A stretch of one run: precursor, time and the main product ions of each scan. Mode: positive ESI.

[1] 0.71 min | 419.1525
• 98.098 : 90
• 99.043 : 443
• 168.001 : 85
• 185.042 : 258
• 196.970 : 377
• 200.001 : 194
• 201.002 : 140
• 210.930 : 118
• 275.105 : 237
• 281.142 : 228
• 357.151 : 999
• 357.704 : 79
• 357.817 : 179
• 419.149 : 166

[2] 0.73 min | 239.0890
• 114.090 : 188
• 121.066 : 659
• 121.111 : 93
• 121.953 : 655
• 122.011 : 38
• 126.971 : 71
• 129.971 : 480
• 129.997 : 53
• 145.064 : 660
• 145.129 : 25
• 147.097 : 124
• 171.009 : 113
• 174.964 : 540
• 239.088 : 999

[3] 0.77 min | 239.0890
• 122.106 : 143
• 135.118 : 62
• 147.098 : 576
• 147.159 : 33
• 152.903 : 203
• 194.026 : 982
• 194.100 : 43
• 239.089 : 999

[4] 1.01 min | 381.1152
• 44.025 : 999
• 44.058 : 46
• 44.071 : 24
• 69.034 : 536
• 98.973 : 984
• 99.028 : 44
• 107.049 : 335
• 165.089 : 33
• 187.074 : 315
• 226.058 : 673
• 226.119 : 32
• 367.901 : 430

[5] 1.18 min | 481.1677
• 43.017 : 988
• 43.030 : 236
• 164.919 : 357
• 176.063 : 612
• 207.068 : 175
• 216.963 : 999
• 217.005 : 112
• 217.031 : 27
• 481.162 : 100

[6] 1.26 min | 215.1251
• 56.942 : 39
• 96.962 : 284
• 96.986 : 22
• 96.999 : 18
• 124.991 : 279
• 138.087 : 190
• 140.960 : 151
• 140.999 : 14
• 141.012 : 11
• 151.974 : 92
• 169.075 : 70
• 215.126 : 999

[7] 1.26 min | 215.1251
• 73.936 : 234
• 73.965 : 21
• 79.052 : 405
• 116.060 : 999
• 116.073 : 364
• 142.078 : 770
• 142.133 : 30

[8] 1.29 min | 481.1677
• 71.049 : 315
• 72.079 : 626
• 107.049 : 326
• 125.987 : 999
• 127.037 : 845
• 147.009 : 842
• 150.969 : 712
• 192.004 : 498
• 192.976 : 700
• 203.031 : 832
• 211.112 : 490
• 253.002 : 356
• 328.030 : 418
• 394.268 : 422

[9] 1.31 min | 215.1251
• 56.964 : 456
• 67.954 : 335
• 80.049 : 450
• 86.094 : 307
• 86.112 : 50
• 86.952 : 101
• 105.073 : 460
• 105.123 : 45
• 105.932 : 79
• 116.993 : 81
• 135.112 : 156
• 135.161 : 202
• 157.097 : 102
• 215.125 : 999

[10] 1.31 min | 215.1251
• 55.933 : 362
• 72.937 : 638
• 72.968 : 38
• 73.000 : 23
• 93.031 : 106
• 93.051 : 26
• 99.042 : 407
• 103.057 : 999
• 103.096 : 77
• 103.132 : 45
• 141.043 : 126
• 169.076 : 462
• 169.142 : 12

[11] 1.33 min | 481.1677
• 97.026 : 999
• 103.040 : 438
• 118.897 : 190
• 119.083 : 311
• 131.941 : 201
• 137.028 : 525
• 149.018 : 539
• 195.030 : 186
• 232.068 : 535
• 295.146 : 533
• 302.213 : 649
• 311.131 : 360
• 337.087 : 210
• 419.131 : 214

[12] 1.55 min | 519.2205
• 134.105 : 38
• 257.158 : 27
• 271.060 : 999
• 271.141 : 29
• 272.062 : 64
• 307.117 : 36
• 357.167 : 66
• 363.000 : 36
• 433.064 : 26
• 433.112 : 113
• 475.118 : 49
• 501.090 : 31
• 501.313 : 32
• 519.220 : 940

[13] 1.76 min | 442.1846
• 130.050 : 22
• 183.115 : 22
• 197.131 : 25
• 224.113 : 22
• 239.052 : 19
• 244.095 : 32
• 321.146 : 22
• 338.172 : 360
• 398.194 : 999
• 398.293 : 26
• 399.198 : 41
• 401.158 : 267
• 407.162 : 26
• 442.183 : 65

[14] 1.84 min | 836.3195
• 385.162 : 183
• 386.165 : 145
• 429.152 : 999
• 430.155 : 916
• 431.158 : 20

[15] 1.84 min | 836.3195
• 341.172 : 33
• 342.174 : 17
• 385.163 : 999
• 386.166 : 930
• 386.263 : 31
• 387.167 : 42
• 429.152 : 189
• 430.155 : 157

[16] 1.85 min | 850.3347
• 385.161 : 26
• 386.166 : 24
• 399.176 : 50
• 400.180 : 39
• 429.153 : 834
• 429.256 : 26
• 430.155 : 901
• 443.167 : 812
• 443.274 : 18
• 444.171 : 999
• 444.274 : 30
• 445.124 : 25
• 445.172 : 39
• 850.333 : 965

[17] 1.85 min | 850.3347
• 295.169 : 30
• 341.175 : 33
• 355.188 : 30
• 385.162 : 999
• 386.166 : 710
• 387.172 : 35
• 399.178 : 765
• 400.181 : 643
• 428.207 : 39
• 429.151 : 165
• 430.155 : 147
• 430.212 : 37
• 443.169 : 143
• 444.170 : 158

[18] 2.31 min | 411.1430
• 84.079 : 261
• 164.042 : 176
• 183.112 : 618
• 227.069 : 999
• 227.124 : 36
• 239.067 : 103
• 241.072 : 355
• 245.728 : 96
• 265.088 : 351
• 272.058 : 70
• 279.162 : 269
• 284.081 : 47
• 339.152 : 435
• 367.149 : 276

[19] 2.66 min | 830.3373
• 385.162 : 78
• 399.178 : 320
• 410.158 : 999
• 424.174 : 739
• 425.174 : 39
• 428.168 : 243
• 429.153 : 244
• 442.185 : 272
• 443.168 : 359
• 468.202 : 117
• 469.196 : 31
• 486.208 : 29
• 786.347 : 119
• 830.339 : 670

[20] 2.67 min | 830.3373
• 265.122 : 91
• 302.175 : 104
• 315.160 : 87
• 364.153 : 125
• 385.162 : 624
• 399.177 : 863
• 410.158 : 977
• 424.174 : 999
• 428.170 : 519
• 429.151 : 126
• 442.185 : 683
• 443.171 : 154
• 468.201 : 197
• 486.209 : 73

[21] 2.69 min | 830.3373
• 297.147 : 31
• 307.131 : 72
• 321.145 : 34
• 343.154 : 57
• 364.152 : 85
• 385.162 : 499
• 399.176 : 81
• 410.157 : 91
• 424.173 : 999
• 424.274 : 30
• 425.175 : 39
• 429.152 : 102
• 442.183 : 574
• 468.199 : 31

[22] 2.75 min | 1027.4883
• 111.041 : 174
• 179.083 : 210
• 195.077 : 397
• 249.089 : 144
• 255.100 : 159
• 267.100 : 102
• 283.128 : 120
• 327.156 : 783
• 343.152 : 647
• 355.151 : 270
• 371.145 : 456
• 431.167 : 467
• 517.239 : 753
• 533.236 : 999

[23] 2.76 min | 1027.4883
• 83.010 : 144
• 111.005 : 93
• 111.041 : 315
• 157.101 : 84
• 179.082 : 236
• 195.078 : 999
• 195.147 : 34
• 249.089 : 181
• 255.099 : 141
• 283.130 : 133
• 327.156 : 181
• 343.153 : 173
• 371.145 : 60
• 431.166 : 28

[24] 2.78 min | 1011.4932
• 83.010 : 269
• 111.005 : 81
• 111.041 : 999
• 111.096 : 41
• 157.101 : 346
• 179.082 : 670
• 180.086 : 39
• 239.104 : 54
• 249.088 : 762
• 267.099 : 189
• 267.134 : 99
• 327.156 : 378
• 355.150 : 219
• 415.171 : 94

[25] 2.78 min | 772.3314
• 341.172 : 76
• 366.168 : 999
• 366.259 : 24
• 367.168 : 36
• 384.178 : 329
• 385.162 : 691
• 385.261 : 18
• 410.158 : 550
• 411.160 : 34
• 428.168 : 230
• 429.152 : 576
• 430.157 : 24
• 728.340 : 52
• 772.330 : 831

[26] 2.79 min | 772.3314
• 239.143 : 35
• 283.134 : 28
• 297.182 : 28
• 307.130 : 51
• 341.172 : 465
• 366.168 : 860
• 367.170 : 41
• 384.178 : 224
• 385.163 : 999
• 385.261 : 34
• 410.157 : 665
• 411.159 : 37
• 428.168 : 334
• 429.154 : 98

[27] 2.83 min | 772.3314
• 239.143 : 27
• 307.129 : 31
• 317.101 : 16
• 341.173 : 404
• 366.168 : 698
• 366.264 : 18
• 367.171 : 30
• 384.178 : 163
• 385.162 : 999
• 385.261 : 25
• 386.165 : 47
• 410.158 : 362
• 428.167 : 161
• 429.152 : 122

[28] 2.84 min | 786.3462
• 237.130 : 15
• 341.171 : 78
• 366.169 : 402
• 384.178 : 59
• 385.162 : 371
• 386.162 : 23
• 399.177 : 125
• 424.174 : 833
• 425.175 : 43
• 442.183 : 272
• 443.168 : 363
• 444.169 : 19
• 742.355 : 36
• 786.347 : 999

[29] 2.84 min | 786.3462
• 239.144 : 43
• 297.183 : 56
• 307.131 : 62
• 315.158 : 35
• 341.172 : 478
• 342.176 : 53
• 364.151 : 62
• 366.168 : 469
• 384.179 : 113
• 385.162 : 198
• 399.179 : 525
• 424.173 : 999
• 442.184 : 579
• 443.168 : 105

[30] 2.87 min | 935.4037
• 83.010 : 32
• 123.041 : 392
• 179.083 : 98
• 239.104 : 44
• 249.089 : 231
• 267.099 : 120
• 279.136 : 87
• 339.157 : 999
• 340.160 : 22
• 367.152 : 191
• 427.173 : 110
• 429.152 : 351
• 529.241 : 554
• 530.246 : 22

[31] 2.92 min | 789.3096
• 313.177 : 147
• 339.154 : 33
• 341.173 : 93
• 357.167 : 428
• 367.153 : 27
• 383.147 : 19
• 385.163 : 495
• 386.166 : 30
• 401.157 : 999
• 401.256 : 30
• 402.160 : 51
• 429.151 : 83
• 445.146 : 127
• 701.329 : 120

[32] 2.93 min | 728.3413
• 211.148 : 26
• 225.129 : 29
• 239.142 : 48
• 284.167 : 25
• 297.182 : 67
• 307.130 : 23
• 323.162 : 42
• 341.173 : 850
• 342.178 : 34
• 366.168 : 999
• 366.261 : 23
• 367.168 : 27
• 384.179 : 553
• 385.163 : 237

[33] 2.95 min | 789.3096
• 275.131 : 8
• 313.177 : 12
• 341.170 : 16
• 357.168 : 41
• 367.148 : 11
• 385.163 : 163
• 401.157 : 807
• 402.162 : 47
• 429.152 : 171
• 430.153 : 11
• 445.147 : 139
• 701.331 : 31
• 745.323 : 25
• 789.310 : 999

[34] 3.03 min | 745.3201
• 297.180 : 33
• 313.177 : 492
• 339.156 : 47
• 341.172 : 484
• 342.177 : 25
• 357.166 : 643
• 358.171 : 34
• 382.144 : 34
• 383.145 : 31
• 385.163 : 193
• 401.158 : 999
• 401.257 : 26
• 657.338 : 85
• 658.342 : 21

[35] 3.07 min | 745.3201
• 143.085 : 12
• 313.177 : 235
• 314.179 : 17
• 339.155 : 41
• 341.172 : 394
• 342.177 : 18
• 357.167 : 549
• 357.260 : 12
• 385.162 : 106
• 401.157 : 999
• 401.229 : 35
• 401.285 : 13
• 402.162 : 39
• 657.341 : 282

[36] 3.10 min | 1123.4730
• 83.049 : 260
• 159.101 : 30
• 181.083 : 781
• 227.089 : 39
• 291.122 : 249
• 293.113 : 24
• 369.131 : 37
• 417.152 : 277
• 447.200 : 24
• 469.183 : 63
• 517.205 : 999
• 518.207 : 27
• 569.235 : 35
• 629.256 : 333

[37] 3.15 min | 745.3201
• 313.176 : 10
• 339.156 : 21
• 341.172 : 51
• 357.167 : 37
• 385.163 : 181
• 386.166 : 10
• 401.158 : 603
• 401.256 : 21
• 402.160 : 22
• 657.341 : 35
• 701.330 : 20
• 745.320 : 999

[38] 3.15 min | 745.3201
• 283.166 : 11
• 297.182 : 22
• 313.178 : 211
• 339.157 : 41
• 341.173 : 390
• 342.176 : 18
• 357.168 : 376
• 358.171 : 19
• 385.163 : 178
• 401.157 : 999
• 402.161 : 35
• 657.340 : 110

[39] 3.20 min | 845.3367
• 381.167 : 164
• 399.178 : 258
• 443.168 : 999
• 444.171 : 23
• 801.344 : 37
• 845.336 : 338

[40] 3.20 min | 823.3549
• 257.153 : 162
• 283.133 : 64
• 285.148 : 914
• 297.148 : 89
• 299.164 : 59
• 311.128 : 229
• 315.159 : 288
• 343.153 : 343
• 371.148 : 681
• 375.180 : 869
• 376.183 : 72
• 403.174 : 608
• 529.204 : 183
• 823.353 : 999

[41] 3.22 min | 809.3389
• 197.132 : 153
• 223.111 : 155
• 225.127 : 165
• 237.127 : 208
• 241.121 : 189
• 253.123 : 143
• 255.137 : 166
• 257.153 : 153
• 269.117 : 478
• 283.133 : 999
• 285.148 : 501
• 311.127 : 285
• 329.139 : 149
• 357.133 : 151

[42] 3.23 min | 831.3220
• 295.167 : 23
• 321.146 : 13
• 339.157 : 41
• 341.172 : 33
• 367.152 : 71
• 381.167 : 107
• 385.162 : 999
• 386.166 : 43
• 399.178 : 779
• 400.181 : 16
• 429.152 : 181
• 443.167 : 101

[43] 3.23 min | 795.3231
• 283.133 : 376
• 285.148 : 130
• 301.144 : 168
• 311.128 : 66
• 315.159 : 190
• 317.175 : 30
• 329.138 : 184
• 343.153 : 54
• 357.133 : 999
• 358.136 : 30
• 361.165 : 239
• 389.160 : 511
• 407.170 : 45
• 795.323 : 202

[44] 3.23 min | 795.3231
• 257.153 : 35
• 269.117 : 92
• 283.133 : 720
• 285.148 : 178
• 297.111 : 40
• 301.143 : 226
• 311.127 : 153
• 315.158 : 256
• 317.175 : 56
• 329.138 : 178
• 343.153 : 42
• 357.133 : 999
• 361.165 : 66
• 389.159 : 63

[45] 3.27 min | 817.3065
• 367.151 : 106
• 385.162 : 311
• 386.165 : 11
• 429.152 : 999
• 430.155 : 34
• 773.314 : 47
• 817.304 : 560

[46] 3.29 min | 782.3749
• 257.153 : 89
• 271.169 : 999
• 285.149 : 207
• 299.164 : 68
• 311.126 : 71
• 313.143 : 61
• 317.175 : 370
• 343.155 : 113
• 345.170 : 721
• 371.149 : 137
• 375.180 : 206
• 403.175 : 281
• 765.350 : 69
• 782.374 : 730

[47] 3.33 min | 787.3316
• 55.054 : 13
• 83.049 : 23
• 171.102 : 13
• 192.078 : 41
• 341.172 : 192
• 381.167 : 112
• 382.170 : 11
• 385.162 : 999
• 386.165 : 37
• 399.177 : 267
• 443.168 : 561
• 444.172 : 16
• 743.338 : 27
• 787.330 : 516

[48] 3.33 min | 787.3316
• 55.054 : 14
• 83.049 : 53
• 192.078 : 41
• 295.166 : 49
• 297.182 : 51
• 321.146 : 20
• 339.156 : 47
• 341.172 : 760
• 342.175 : 33
• 381.167 : 99
• 385.162 : 167
• 399.178 : 999
• 400.181 : 21
• 443.168 : 107

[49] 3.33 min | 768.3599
• 271.169 : 999
• 283.133 : 171
• 285.147 : 92
• 299.163 : 75
• 301.143 : 113
• 315.160 : 135
• 317.175 : 459
• 329.138 : 98
• 345.170 : 748
• 357.133 : 559
• 361.164 : 218
• 363.179 : 63
• 389.160 : 655
• 768.358 : 836

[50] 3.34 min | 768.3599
• 197.132 : 564
• 209.096 : 126
• 211.148 : 775
• 239.143 : 366
• 241.122 : 146
• 243.138 : 127
• 255.101 : 133
• 269.117 : 448
• 271.169 : 999
• 283.133 : 763
• 285.148 : 296
• 313.144 : 143
• 329.138 : 263
• 357.133 : 220

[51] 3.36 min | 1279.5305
• 341.173 : 154
• 367.151 : 66
• 385.162 : 999
• 386.167 : 29
• 429.153 : 619
• 429.254 : 19
• 430.157 : 13
• 729.323 : 16
• 773.314 : 440
• 774.316 : 26

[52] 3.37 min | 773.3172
• 341.172 : 18
• 367.152 : 9
• 385.162 : 135
• 429.152 : 109
• 430.154 : 6
• 729.324 : 24
• 773.314 : 999

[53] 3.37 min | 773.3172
• 341.172 : 139
• 367.151 : 68
• 385.162 : 999
• 386.166 : 39
• 429.152 : 689
• 430.155 : 38
• 729.323 : 28
• 773.314 : 449

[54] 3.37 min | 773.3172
• 297.182 : 40
• 317.099 : 12
• 341.172 : 505
• 342.175 : 21
• 367.151 : 68
• 385.162 : 999
• 386.166 : 33
• 429.152 : 111

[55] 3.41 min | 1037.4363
• 55.054 : 36
• 83.049 : 727
• 85.065 : 61
• 173.117 : 76
• 193.083 : 831
• 195.099 : 999
• 241.104 : 32
• 291.122 : 632
• 391.173 : 29
• 429.152 : 376
• 431.167 : 278
• 529.203 : 678
• 531.219 : 634
• 532.223 : 34

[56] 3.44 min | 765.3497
• 211.148 : 81
• 239.143 : 132
• 257.153 : 89
• 267.137 : 99
• 271.169 : 999
• 285.149 : 353
• 297.148 : 78
• 299.164 : 135
• 311.127 : 161
• 313.143 : 677
• 315.159 : 91
• 343.154 : 131
• 371.148 : 225
• 375.180 : 258

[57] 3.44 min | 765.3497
• 197.132 : 497
• 211.148 : 934
• 225.127 : 257
• 237.127 : 264
• 239.143 : 953
• 257.153 : 205
• 269.117 : 221
• 271.132 : 408
• 271.169 : 999
• 283.133 : 476
• 285.148 : 907
• 297.148 : 206
• 311.128 : 208
• 313.143 : 495

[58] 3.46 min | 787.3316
• 341.172 : 117
• 381.167 : 105
• 385.162 : 999
• 386.165 : 36
• 399.177 : 150
• 443.168 : 324
• 444.171 : 11
• 743.338 : 38
• 787.329 : 636

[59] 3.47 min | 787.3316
• 295.167 : 19
• 297.183 : 32
• 321.145 : 25
• 339.155 : 41
• 341.172 : 999
• 342.175 : 42
• 355.187 : 13
• 381.168 : 117
• 385.162 : 403
• 385.261 : 11
• 386.168 : 11
• 399.178 : 914
• 400.181 : 36
• 443.167 : 126

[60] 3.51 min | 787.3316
• 341.172 : 140
• 381.166 : 220
• 385.128 : 13
• 385.163 : 999
• 386.164 : 31
• 399.177 : 173
• 443.167 : 283
• 444.168 : 11
• 743.339 : 57
• 787.329 : 751

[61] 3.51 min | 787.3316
• 295.165 : 24
• 297.182 : 21
• 321.144 : 12
• 341.172 : 999
• 341.262 : 28
• 342.174 : 42
• 355.188 : 19
• 381.166 : 125
• 385.162 : 244
• 399.178 : 769
• 399.274 : 18
• 400.176 : 15
• 443.168 : 156
• 444.170 : 11

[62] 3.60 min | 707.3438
• 197.132 : 16
• 211.148 : 41
• 239.142 : 37
• 257.153 : 25
• 271.169 : 999
• 272.173 : 41
• 285.147 : 20
• 299.164 : 62
• 313.143 : 70
• 317.174 : 265
• 345.170 : 412
• 345.262 : 16
• 346.174 : 14
• 707.341 : 143

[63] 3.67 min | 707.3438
• 197.132 : 44
• 211.147 : 90
• 239.143 : 134
• 267.138 : 58
• 271.133 : 35
• 271.169 : 999
• 272.172 : 30
• 285.148 : 61
• 299.164 : 97
• 313.144 : 512
• 317.175 : 89
• 327.159 : 57
• 345.169 : 85
• 365.230 : 48

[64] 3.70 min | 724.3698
• 183.116 : 46
• 197.132 : 262
• 211.148 : 582
• 225.127 : 149
• 239.143 : 836
• 241.158 : 62
• 257.153 : 45
• 267.138 : 169
• 271.132 : 294
• 271.169 : 999
• 285.148 : 533
• 299.164 : 50
• 313.143 : 606
• 327.159 : 90

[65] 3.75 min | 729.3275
• 341.172 : 256
• 385.164 : 999
• 386.166 : 41
• 685.336 : 18
• 729.327 : 871

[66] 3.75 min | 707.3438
• 211.148 : 75
• 239.143 : 134
• 267.138 : 52
• 271.133 : 56
• 271.169 : 999
• 272.171 : 30
• 285.148 : 100
• 299.164 : 108
• 313.144 : 621
• 314.147 : 32
• 317.175 : 73
• 327.158 : 66
• 345.169 : 74
• 365.230 : 595

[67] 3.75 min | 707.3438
• 197.132 : 412
• 211.148 : 956
• 225.128 : 206
• 239.143 : 999
• 241.158 : 84
• 243.137 : 82
• 257.152 : 69
• 267.137 : 154
• 271.132 : 365
• 271.169 : 914
• 285.148 : 600
• 299.162 : 69
• 313.144 : 397
• 365.229 : 587

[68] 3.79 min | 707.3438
• 211.146 : 115
• 239.141 : 165
• 267.138 : 61
• 271.141 : 77
• 271.168 : 999
• 272.174 : 49
• 299.165 : 162
• 313.142 : 588
• 314.148 : 61
• 317.175 : 217
• 327.158 : 68
• 345.171 : 127
• 365.232 : 637
• 707.340 : 49

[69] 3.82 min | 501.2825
• 83.048 : 33
• 183.118 : 32
• 187.111 : 30
• 207.114 : 45
• 225.124 : 37
• 251.104 : 999
• 251.182 : 23
• 252.108 : 42
• 269.115 : 464
• 270.119 : 26
• 357.168 : 615
• 365.231 : 42
• 401.158 : 50
• 501.282 : 28

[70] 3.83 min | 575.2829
• 111.005 : 65
• 111.040 : 82
• 195.078 : 999
• 195.134 : 35
• 255.099 : 308
• 283.105 : 29
• 283.130 : 120
• 343.151 : 900
• 344.152 : 104
• 353.108 : 35
• 371.145 : 412
• 431.166 : 268
• 534.526 : 27
• 575.287 : 192

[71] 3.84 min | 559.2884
• 83.010 : 60
• 109.100 : 15
• 111.041 : 79
• 119.084 : 31
• 141.070 : 20
• 142.076 : 241
• 143.080 : 14
• 157.101 : 999
• 157.156 : 38
• 222.060 : 22
• 246.119 : 30
• 249.087 : 141
• 283.048 : 22
• 385.195 : 28

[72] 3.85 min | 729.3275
• 323.160 : 17
• 341.113 : 10
• 341.171 : 218
• 385.162 : 999
• 386.165 : 34
• 618.264 : 10
• 641.342 : 20
• 685.332 : 25
• 729.324 : 712

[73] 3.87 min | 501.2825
• 83.049 : 320
• 251.104 : 622
• 269.115 : 44
• 291.122 : 832
• 291.208 : 29
• 325.236 : 75
• 357.167 : 999
• 358.170 : 35
• 365.230 : 91
• 401.157 : 680
• 401.240 : 30
• 402.160 : 61
• 433.809 : 38
• 501.280 : 385

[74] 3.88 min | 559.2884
• 83.009 : 394
• 83.048 : 43
• 111.004 : 109
• 111.041 : 806
• 157.100 : 847
• 179.083 : 479
• 249.088 : 999
• 250.091 : 88
• 267.132 : 77
• 327.155 : 260
• 355.152 : 175
• 357.065 : 66
• 459.218 : 65
• 499.333 : 45

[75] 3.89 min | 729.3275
• 143.104 : 17
• 297.179 : 18
• 341.110 : 11
• 341.172 : 187
• 385.161 : 999
• 385.234 : 34
• 385.398 : 18
• 386.160 : 31
• 518.380 : 15
• 729.323 : 703

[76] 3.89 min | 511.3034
• 93.030 : 178
• 142.076 : 275
• 160.086 : 181
• 165.087 : 255
• 177.086 : 185
• 187.073 : 119
• 188.041 : 342
• 191.066 : 317
• 229.119 : 168
• 411.210 : 488
• 475.140 : 298
• 479.273 : 999
• 496.271 : 143
• 511.299 : 329

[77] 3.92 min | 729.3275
• 297.179 : 28
• 341.173 : 167
• 367.148 : 17
• 385.162 : 999
• 385.259 : 20
• 385.444 : 10
• 385.733 : 11
• 386.168 : 45
• 429.152 : 14
• 641.333 : 12
• 661.299 : 21
• 729.324 : 592

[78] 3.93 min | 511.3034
• 188.045 : 49
• 217.083 : 114
• 328.164 : 62
• 341.172 : 147
• 359.182 : 112
• 411.213 : 216
• 424.262 : 46
• 425.264 : 105
• 453.261 : 112
• 479.279 : 242
• 493.293 : 504
• 494.298 : 150
• 495.300 : 57
• 511.304 : 999

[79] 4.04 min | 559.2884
• 77.037 : 79
• 83.048 : 245
• 111.004 : 211
• 111.042 : 199
• 129.068 : 149
• 141.068 : 77
• 142.076 : 400
• 156.093 : 159
• 157.101 : 999
• 199.105 : 65
• 249.088 : 161
• 267.095 : 57
• 428.670 : 69
• 505.461 : 61

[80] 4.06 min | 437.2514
• 43.053 : 612
• 43.060 : 154
• 70.063 : 999
• 105.081 : 332
• 107.048 : 586
• 296.071 : 104

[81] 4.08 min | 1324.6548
• 614.298 : 10
• 673.319 : 819
• 673.446 : 27
• 674.323 : 762
• 674.449 : 25
• 675.326 : 38
• 676.323 : 9
• 1324.653 : 999

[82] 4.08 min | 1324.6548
• 337.178 : 36
• 369.131 : 28
• 370.135 : 18
• 387.141 : 23
• 388.145 : 21
• 469.181 : 32
• 513.245 : 52
• 514.247 : 38
• 573.265 : 23
• 613.298 : 106
• 614.302 : 98
• 673.320 : 915
• 674.323 : 999
• 675.325 : 66

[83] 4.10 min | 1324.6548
• 237.088 : 16
• 369.131 : 23
• 387.141 : 21
• 469.182 : 28
• 513.245 : 104
• 514.249 : 43
• 573.266 : 18
• 574.270 : 22
• 613.298 : 103
• 614.303 : 103
• 672.306 : 16
• 673.320 : 944
• 674.323 : 999
• 675.325 : 44

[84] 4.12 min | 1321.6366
• 337.173 : 20
• 347.145 : 46
• 493.266 : 29
• 668.356 : 53
• 671.302 : 739
• 671.367 : 80
• 672.307 : 35
• 673.319 : 999
• 674.322 : 47
• 674.457 : 45
• 718.321 : 38
• 995.975 : 20
• 996.477 : 66
• 1321.634 : 977

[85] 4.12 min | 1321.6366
• 83.050 : 45
• 199.076 : 41
• 231.102 : 101
• 337.178 : 71
• 347.149 : 34
• 511.230 : 68
• 513.249 : 55
• 529.211 : 38
• 573.266 : 59
• 611.278 : 59
• 613.297 : 99
• 671.303 : 883
• 672.302 : 125
• 673.318 : 999

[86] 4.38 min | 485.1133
• 90.046 : 121
• 110.989 : 999
• 186.219 : 174
• 199.003 : 350
• 207.029 : 434
• 208.034 : 283
• 209.031 : 412
• 217.082 : 297
• 253.981 : 282
• 268.019 : 930
• 286.043 : 433
• 366.904 : 421
• 448.190 : 303
• 485.115 : 932

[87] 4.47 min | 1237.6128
• 55.054 : 26
• 83.048 : 103
• 237.145 : 526
• 237.223 : 18
• 283.151 : 26
• 291.122 : 178
• 473.214 : 197
• 527.260 : 27
• 573.267 : 999
• 573.385 : 25
• 574.270 : 53
• 627.314 : 45
• 687.335 : 352
• 688.337 : 19

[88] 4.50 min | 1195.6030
• 573.268 : 478
• 573.381 : 12
• 574.273 : 21
• 645.325 : 999
• 645.450 : 30
• 646.326 : 46
• 1195.602 : 208

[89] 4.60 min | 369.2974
• 60.080 : 999
• 80.056 : 606
• 80.096 : 49
• 86.094 : 500
• 120.860 : 101

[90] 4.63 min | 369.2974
• 57.259 : 36
• 60.046 : 999
• 60.087 : 55
• 60.095 : 25
• 100.183 : 126
• 108.088 : 563
• 121.482 : 369

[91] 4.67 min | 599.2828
• 95.085 : 63
• 199.037 : 34
• 263.164 : 53
• 275.051 : 150
• 276.054 : 69
• 279.123 : 64
• 325.235 : 131
• 339.157 : 48
• 345.094 : 32
• 347.217 : 383
• 348.225 : 36
• 395.140 : 35
• 499.194 : 36
• 599.283 : 999

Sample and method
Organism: Thapsia garganica
Preparation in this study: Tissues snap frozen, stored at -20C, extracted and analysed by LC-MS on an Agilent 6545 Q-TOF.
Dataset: Thapsia Chemical Defense
Tags: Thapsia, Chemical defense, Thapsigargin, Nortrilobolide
